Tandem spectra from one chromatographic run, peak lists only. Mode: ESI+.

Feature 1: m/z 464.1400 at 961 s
120.9202: 2, 147.0655: 10, 149.0445: 15, 151.0409: 5, 201.9468: 2, 216.1932: 2, 225.0596: 3, 303.7313: 2, 325.2056: 3, 341.0189: 16, 341.2473: 2, 342.0192: 13, 343.0153: 100, 359.0273: 10, 360.0319: 6, 361.0258: 51, 399.3727: 2, 431.0863: 35

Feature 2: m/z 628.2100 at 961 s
223.0636: 46, 224.0638: 13, 225.0581: 15, 267.0001: 11, 268.9957: 16, 281.0508: 40, 282.0513: 13, 283.0492: 26, 285.0079: 11, 299.0607: 14, 301.0597: 10, 341.0121: 14, 342.0175: 9, 343.0159: 26, 355.0693: 62, 356.0703: 41, 357.0673: 100, 361.0284: 13

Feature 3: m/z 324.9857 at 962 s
105.0901: 25, 121.1304: 12, 156.1885: 37, 180.1932: 28, 187.1425: 38, 188.8332: 22, 192.8416: 23, 210.2292: 92, 240.9341: 27, 264.2636: 59, 265.1122: 24, 277.1451: 16, 278.3304: 73, 281.3119: 30, 283.0382: 52, 293.3529: 12, 306.1039: 17, 307.2213: 100

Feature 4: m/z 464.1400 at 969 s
90.9543: 4, 97.9460: 3, 105.0188: 4, 147.0656: 6, 148.9649: 4, 149.0444: 20, 171.1402: 4, 309.9217: 4, 317.7759: 4, 325.9654: 9, 341.0161: 22, 342.0201: 10, 343.0146: 100, 359.0259: 7, 360.0243: 6, 361.0250: 49, 422.8737: 4, 431.0867: 26

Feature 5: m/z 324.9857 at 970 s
109.1321: 12, 142.1792: 18, 153.9457: 54, 156.0432: 15, 187.1693: 25, 189.0379: 69, 210.1940: 17, 238.2664: 10, 240.1938: 11, 265.2716: 21, 267.1424: 36, 269.2657: 29, 271.1613: 8, 283.0998: 29, 297.3591: 9, 306.1595: 18, 307.3348: 100, 308.1630: 30

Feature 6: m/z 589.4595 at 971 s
293.0168: 24, 325.0698: 3, 367.1441: 23, 399.2755: 3, 421.4590: 6, 459.3112: 5, 469.3705: 4, 471.3488: 9, 472.9979: 15, 503.7238: 4, 505.1208: 8, 507.2060: 5, 528.8560: 8, 529.6077: 6, 531.3308: 100, 544.6340: 6, 571.2943: 16, 572.5444: 9

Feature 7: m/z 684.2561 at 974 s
149.0448: 5, 207.0351: 2, 221.0834: 10, 223.0633: 11, 239.0960: 2, 251.7760: 2, 266.9989: 13, 275.1574: 2, 281.0504: 26, 285.0102: 13, 299.0605: 11, 341.0186: 16, 355.0692: 100, 359.0278: 6, 371.1005: 5, 400.9837: 5, 415.0363: 3, 429.0865: 5

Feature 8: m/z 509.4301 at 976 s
123.1428: 4, 154.0972: 31, 154.9327: 1, 356.2726: 100, 357.3446: 7, 423.9057: 1, 427.0691: 1, 449.2569: 5, 451.3580: 1, 478.4083: 29, 479.3421: 6, 491.4083: 3, 492.5790: 1

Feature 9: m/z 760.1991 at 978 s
282.9656: 3, 340.9579: 3, 355.0104: 14, 370.9821: 18, 429.0000: 5, 445.0837: 8, 636.3016: 4, 637.0738: 50, 652.3414: 13, 653.0103: 100, 657.6670: 4, 661.5452: 3, 701.9037: 3, 725.0239: 7, 740.8978: 2, 741.8518: 5, 742.7911: 20, 743.5644: 15

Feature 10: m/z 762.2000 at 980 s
356.0558: 6, 357.1662: 7, 371.0771: 10, 373.1488: 11, 429.1461: 8, 430.9620: 6, 638.0096: 6, 639.0619: 43, 647.0369: 5, 653.0999: 13, 654.1758: 20, 655.0556: 100, 656.4361: 6, 677.0717: 9, 719.7987: 6, 743.9320: 12, 744.9457: 22, 753.6677: 7

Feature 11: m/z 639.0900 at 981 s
147.0654: 43, 149.0447: 67, 150.0442: 6, 151.0414: 12, 221.0844: 36, 222.0834: 6, 239.0951: 8, 281.0518: 10, 325.9740: 6, 326.9659: 7, 328.9670: 10, 344.9782: 6, 415.0325: 8, 417.0367: 14, 460.9501: 18, 461.9513: 20, 462.9487: 100, 476.9986: 12

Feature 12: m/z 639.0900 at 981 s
221.0558: 15, 222.1230: 4, 223.0604: 10, 281.1000: 6, 282.1678: 5, 283.0379: 7, 341.0044: 3, 343.2121: 3, 414.9851: 18, 416.0093: 16, 416.9881: 45, 463.0716: 11, 475.0638: 7, 476.0536: 10, 476.9737: 35, 548.9982: 6, 549.9739: 11, 550.9899: 100

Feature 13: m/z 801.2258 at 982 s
629.2604: 7, 637.0272: 9, 657.6706: 11, 664.6548: 7, 666.2015: 11, 689.8655: 9, 697.1287: 32, 707.8324: 10, 714.9038: 6, 715.8795: 17, 716.6269: 21, 741.2295: 20, 742.8087: 14, 743.5339: 11, 765.4047: 53, 782.8129: 22, 783.9963: 20, 785.1030: 100

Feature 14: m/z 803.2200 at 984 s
413.4094: 20, 664.8881: 20, 684.8474: 24, 685.5027: 23, 687.2831: 26, 697.1873: 27, 699.1291: 17, 705.6057: 22, 718.1972: 51, 719.0046: 19, 741.1707: 27, 743.5050: 19, 758.9987: 24, 767.1514: 17, 770.9673: 31, 784.9910: 45, 786.0654: 20, 787.0353: 100

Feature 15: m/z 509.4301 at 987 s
123.0561: 4, 154.0784: 26, 155.1122: 2, 356.2186: 100, 357.1136: 4, 423.9548: 1, 425.0398: 1, 449.3252: 2, 478.3506: 33, 479.4122: 2, 491.4348: 3, 492.4938: 2

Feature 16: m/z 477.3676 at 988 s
113.0187: 17, 154.0839: 30, 225.0624: 15, 240.1895: 20, 295.2089: 12, 337.1807: 25, 340.9883: 23, 356.3296: 18, 357.0800: 28, 359.1511: 23, 392.0397: 30, 392.8276: 12, 416.9789: 47, 418.0106: 16, 419.0122: 37, 458.4235: 12, 459.3932: 100, 460.2574: 67

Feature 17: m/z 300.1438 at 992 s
80.9696: 19, 106.1162: 15, 107.9635: 13, 122.0948: 11, 151.1882: 89, 172.1718: 31, 197.8008: 21, 199.1426: 32, 220.0883: 23, 240.2842: 64, 242.0092: 31, 254.2666: 11, 256.2785: 10, 258.1566: 34, 258.9935: 24, 264.0907: 8, 282.1153: 59, 283.2753: 100

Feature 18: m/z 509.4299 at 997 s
123.1131: 3, 154.0560: 30, 155.0064: 2, 356.2008: 100, 357.3325: 8, 424.0597: 2, 449.1114: 2, 450.4226: 2, 451.2413: 2, 478.3029: 35, 479.3147: 3, 491.2596: 3, 492.1663: 4

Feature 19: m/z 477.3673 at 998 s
120.9443: 7, 310.3372: 6, 335.0271: 8, 337.1841: 11, 341.2496: 13, 356.9206: 7, 360.9620: 16, 390.4269: 7, 395.0812: 9, 417.1760: 35, 418.2129: 18, 419.2826: 33, 420.1927: 10, 440.7506: 10, 441.3759: 11, 458.6739: 13, 459.4146: 48, 460.3058: 100

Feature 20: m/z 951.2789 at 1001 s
351.2072: 49, 533.3548: 38, 589.5567: 34, 607.4682: 29, 621.4717: 41, 641.5852: 32, 642.5039: 29, 691.1736: 32, 793.0421: 38, 815.5726: 34, 890.9210: 33, 897.0507: 29, 907.1544: 55, 913.0469: 53, 915.7406: 30, 932.8615: 100, 933.7922: 57, 934.9658: 98

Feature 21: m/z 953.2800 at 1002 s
327.2363: 57, 429.1415: 16, 518.4539: 13, 541.2676: 16, 542.3929: 10, 669.4354: 17, 708.3956: 10, 759.0501: 11, 813.5392: 19, 815.0961: 100, 815.8002: 11, 857.2969: 19, 863.1353: 18, 894.9088: 18, 908.4520: 15, 916.8145: 15, 921.0499: 11, 935.2147: 47

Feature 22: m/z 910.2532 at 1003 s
223.1185: 3, 266.9562: 7, 281.0325: 9, 284.9648: 3, 340.9626: 20, 354.9941: 66, 358.8684: 3, 371.1067: 9, 428.1852: 4, 429.0251: 100, 445.1262: 9, 503.0555: 9, 577.0916: 3, 649.7521: 2, 651.0012: 5, 872.5569: 3, 873.2853: 6, 875.1761: 3

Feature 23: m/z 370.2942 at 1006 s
79.0644: 1, 81.0363: 10, 95.0807: 2, 121.0447: 1, 123.0288: 100, 123.9404: 3, 154.0926: 31, 199.0910: 39, 217.2183: 16, 244.1938: 2, 254.9742: 1, 283.1547: 2, 311.3809: 1, 312.2609: 1, 312.8951: 2, 339.2982: 7, 341.1814: 1, 353.3600: 3

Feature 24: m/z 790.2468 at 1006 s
147.0654: 7, 149.0446: 13, 207.0319: 5, 221.0839: 6, 223.0635: 14, 225.0426: 7, 237.0791: 70, 266.9986: 20, 281.0507: 42, 285.0093: 21, 299.0610: 21, 311.0970: 4, 341.0173: 51, 355.0692: 100, 359.0278: 25, 371.1004: 5, 415.0363: 10, 429.0883: 13

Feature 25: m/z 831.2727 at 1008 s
327.2176: 39, 343.3355: 37, 414.1503: 50, 534.9076: 40, 609.0466: 83, 634.8712: 59, 686.3121: 34, 713.2598: 75, 742.9422: 95, 746.2045: 53, 768.8505: 100, 771.3837: 89, 773.1945: 71, 793.3109: 66, 795.4991: 40, 804.1598: 64, 812.4633: 61, 813.5208: 81

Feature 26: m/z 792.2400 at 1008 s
149.0445: 25, 223.0644: 20, 237.0792: 91, 238.0800: 27, 239.0756: 26, 266.9985: 24, 281.0512: 53, 283.0485: 26, 285.0082: 22, 299.0608: 18, 341.0175: 54, 342.0186: 21, 343.0142: 42, 355.0695: 100, 356.0701: 54, 357.0678: 76, 359.0270: 24, 361.0239: 18

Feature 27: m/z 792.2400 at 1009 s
280.9960: 19, 282.9647: 9, 355.0739: 10, 357.0986: 8, 370.9984: 11, 372.0347: 8, 373.1103: 15, 429.1082: 18, 430.0500: 17, 431.0178: 30, 446.1430: 9, 447.0134: 14, 503.0038: 24, 504.0352: 24, 504.9991: 65, 521.0593: 11, 742.9553: 100, 757.0504: 33

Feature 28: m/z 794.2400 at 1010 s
149.0448: 19, 237.0789: 63, 238.0794: 29, 239.0756: 40, 281.0506: 27, 283.0488: 27, 287.0046: 17, 341.0167: 19, 342.0183: 15, 343.0154: 43, 344.0157: 14, 345.0143: 18, 355.0691: 46, 356.0695: 46, 357.0672: 100, 358.0674: 36, 359.0630: 29, 361.0253: 23

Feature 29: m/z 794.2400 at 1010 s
281.0297: 9, 283.0107: 22, 357.0445: 17, 373.1115: 14, 430.1999: 9, 431.0920: 29, 432.1096: 17, 433.1057: 17, 447.0706: 13, 448.1276: 9, 504.1635: 12, 505.0547: 37, 506.0763: 40, 507.0500: 44, 521.0992: 9, 744.1631: 22, 745.0646: 100, 759.1702: 48

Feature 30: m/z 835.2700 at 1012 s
182.1626: 18, 269.0825: 10, 416.7659: 10, 592.3657: 11, 633.3495: 11, 650.7719: 12, 699.7117: 29, 747.7932: 24, 750.9471: 14, 753.1822: 12, 776.2977: 16, 777.2710: 10, 778.4579: 11, 798.0330: 11, 799.6718: 30, 806.4302: 33, 817.4540: 100, 818.6589: 25

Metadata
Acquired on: LTQ Velos ETD
Run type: blank
Method: LC-MS/MS lipidomics positive mode
Title: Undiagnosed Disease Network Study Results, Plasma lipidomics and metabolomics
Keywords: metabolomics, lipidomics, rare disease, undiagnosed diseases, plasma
